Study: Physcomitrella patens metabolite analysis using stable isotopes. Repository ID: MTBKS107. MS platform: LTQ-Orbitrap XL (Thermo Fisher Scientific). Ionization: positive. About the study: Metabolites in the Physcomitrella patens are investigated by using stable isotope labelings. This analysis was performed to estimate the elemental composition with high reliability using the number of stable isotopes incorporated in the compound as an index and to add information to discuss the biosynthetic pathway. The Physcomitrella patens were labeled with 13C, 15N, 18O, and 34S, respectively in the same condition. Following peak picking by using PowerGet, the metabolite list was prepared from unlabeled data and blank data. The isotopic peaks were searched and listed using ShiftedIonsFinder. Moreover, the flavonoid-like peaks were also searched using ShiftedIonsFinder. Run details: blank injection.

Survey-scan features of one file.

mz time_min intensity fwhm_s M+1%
188.617 27.18 4.3e3 63 -
378.358 27.18 4.3e3 314 -
338.254 27.18 4.2e3 65 -
534.291 27.18 4.1e3 43 -
188.628 27.18 4.1e3 485 -
188.632 27.18 3.9e3 433 -
129.097 27.18 3.9e3 27 -
456.280 27.18 3.8e3 50 -
366.212 27.18 3.8e3 267 -
419.247 27.18 3.5e3 25 -
188.626 27.18 3.3e3 628 -
350.254 27.22 8.2e3 206 -
237.150 27.22 5.5e3 30 -
380.264 27.22 5.1e3 180 -
128.107 27.22 3.1e3 117 -
492.390 27.26 4.3e3 99 -
368.264 27.30 6.4e3 88 -
467.305 27.30 3.6e3 37 -
381.231 27.30 3.5e3 68 -
289.237 27.30 3.4e3 132 -
317.215 27.30 3.3e3 76 -
594.349 27.30 3.3e3 58 -
532.312 27.30 3.1e3 60 -
434.239 27.34 8.8e3 601 -
578.353 27.34 6.7e3 45 -
295.267 27.34 6.6e3 104 -
198.393 27.34 6.0e3 122 -
500.307 27.34 6.0e3 63 -
454.265 27.34 5.5e3 155 -
578.302 27.34 3.7e3 27 -
186.981 27.34 3.5e3 275 -
434.420 27.34 3.2e3 147 -
449.294 27.34 3.0e3 41 -
275.205 27.39 5.1e3 155 -
286.238 27.39 3.6e3 20 -
284.186 27.39 3.6e3 37 -
578.248 27.39 3.4e3 20 -
427.273 27.39 3.3e3 61 -
435.278 27.39 3.3e3 101 -
322.259 27.39 3.0e3 28 -
